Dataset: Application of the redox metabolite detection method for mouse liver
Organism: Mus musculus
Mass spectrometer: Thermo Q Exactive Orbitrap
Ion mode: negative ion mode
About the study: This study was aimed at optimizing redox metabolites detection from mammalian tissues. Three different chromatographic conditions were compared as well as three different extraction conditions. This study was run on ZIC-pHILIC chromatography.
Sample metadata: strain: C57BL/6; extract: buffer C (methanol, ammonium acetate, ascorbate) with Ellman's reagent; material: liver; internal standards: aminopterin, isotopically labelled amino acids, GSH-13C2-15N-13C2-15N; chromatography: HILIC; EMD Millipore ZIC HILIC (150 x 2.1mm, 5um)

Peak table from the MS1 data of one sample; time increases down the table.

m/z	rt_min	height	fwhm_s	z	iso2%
232.925	9.69	5.9e4	4	-	-
546.128	9.69	5.4e4	12	-	-
228.099	9.69	4.1e4	6	-	-
301.966	9.69	4.0e4	12	-	-
293.176	9.71	1.0e5	43	-	-
426.938	9.72	6.4e5	4	1	11
74.025	9.72	5.1e5	15	-	-
346.072	9.72	4.8e5	9	1	-
351.057	9.72	3.2e5	4	-	-
340.125	9.72	3.0e5	4	-	-
104.035	9.72	2.7e5	16	-	-
371.084	9.72	2.5e5	4	-	-
790.942	9.72	2.3e5	6	-	-
506.958	9.72	2.2e5	5	1	-
260.993	9.72	2.0e5	4	-	-
247.094	9.72	2.0e5	12	1	-
131.035	9.72	1.7e5	28	-	-
364.991	9.72	1.6e5	4	-	-
628.072	9.72	1.6e5	5	1	-
358.047	9.72	1.5e5	4	-	-
138.986	9.72	1.5e5	6	-	-
857.122	9.72	1.4e5	10	1	-
172.958	9.72	1.4e5	22	-	-
276.987	9.72	1.3e5	4	-	-
423.030	9.72	1.3e5	14	-	-
229.987	9.72	1.2e5	4	-	-
727.048	9.72	9.6e4	12	-	-
560.083	9.72	9.2e4	7	-	-
493.125	9.72	8.8e4	4	-	-
406.009	9.72	8.5e4	5	-	-
539.025	9.72	8.5e4	4	-	-
350.975	9.72	8.2e4	5	-	-
166.054	9.72	8.1e4	16	-	-
98.025	9.72	8.0e4	170	-	-
295.885	9.72	7.4e4	4	-	-
163.062	9.72	6.6e4	156	-	-
250.093	9.72	6.3e4	4	-	-
378.073	9.72	6.2e4	4	-	-
398.957	9.72	6.1e4	3	-	-
665.109	9.72	5.8e4	4	-	-
300.040	9.72	5.7e4	3	-	-
141.019	9.72	5.3e4	15	-	-
236.031	9.72	5.1e4	10	-	-
547.019	9.72	5.0e4	9	-	-
326.043	9.72	5.0e4	10	-	-
130.051	9.72	4.5e4	10	-	-
177.041	9.72	4.4e4	9	-	-
390.082	9.72	4.2e4	4	-	-
224.083	9.72	4.0e4	13	-	-
615.051	9.72	4.0e4	9	-	-
330.040	9.72	4.0e4	3	-	-
305.212	9.72	3.9e4	7	-	-
379.069	9.73	2.0e5	6	-	-
362.993	9.73	9.4e4	4	-	-
275.013	9.73	8.3e4	5	-	-
525.037	9.74	5.4e5	15	-	-
835.138	9.74	2.2e5	12	-	-
153.989	9.74	1.3e5	9	-	-
118.041	9.74	9.0e4	166	-	-
125.007	9.74	8.3e4	16	-	-
262.093	9.74	7.1e4	9	-	-
86.000	9.74	7.0e4	6	-	-
220.065	9.74	6.6e4	12	-	-
234.992	9.74	5.0e4	4	-	-
206.030	9.74	4.7e4	12	-	-
88.988	9.74	4.6e4	13	-	-
141.092	9.74	4.2e4	28	-	-
241.145	9.74	3.8e4	10	-	-
507.048	9.76	4.9e4	6	-	-
99.045	9.76	4.7e4	25	-	-
218.067	9.79	1.5e5	15	-	-
527.033	9.79	5.6e4	14	-	-
194.082	9.79	5.5e4	7	-	-
224.023	9.81	1.5e5	12	-	-
156.030	9.81	1.4e5	13	-	-
435.545	9.81	8.5e4	11	2	-
341.081	9.81	5.8e4	10	-	-
92.022	9.81	5.6e4	6	-	-
137.041	9.81	5.6e4	12	-	-
146.025	9.81	5.6e4	31	-	-
580.048	9.81	3.8e4	10	-	-
686.125	9.83	4.7e5	11	1	11
197.057	9.84	5.3e5	13	-	-
175.019	9.84	3.6e5	13	-	-
123.999	9.84	3.6e5	18	-	-
382.045	9.84	3.5e5	15	2	-
205.528	9.84	3.0e5	15	-	-
286.050	9.84	2.3e5	13	1	-
278.529	9.84	1.7e5	6	-	-
203.050	9.84	1.7e5	16	-	-
179.046	9.84	1.6e5	15	-	-
252.021	9.84	1.5e5	5	-	-
105.997	9.84	1.5e5	15	-	-
160.007	9.84	1.5e5	13	-	-
498.043	9.84	1.1e5	12	-	-
169.062	9.84	1.0e5	16	-	-
367.066	9.84	1.0e5	6	-	-
169.034	9.84	9.4e4	12	-	-
229.029	9.84	9.0e4	13	-	-
402.056	9.84	9.0e4	6	-	-
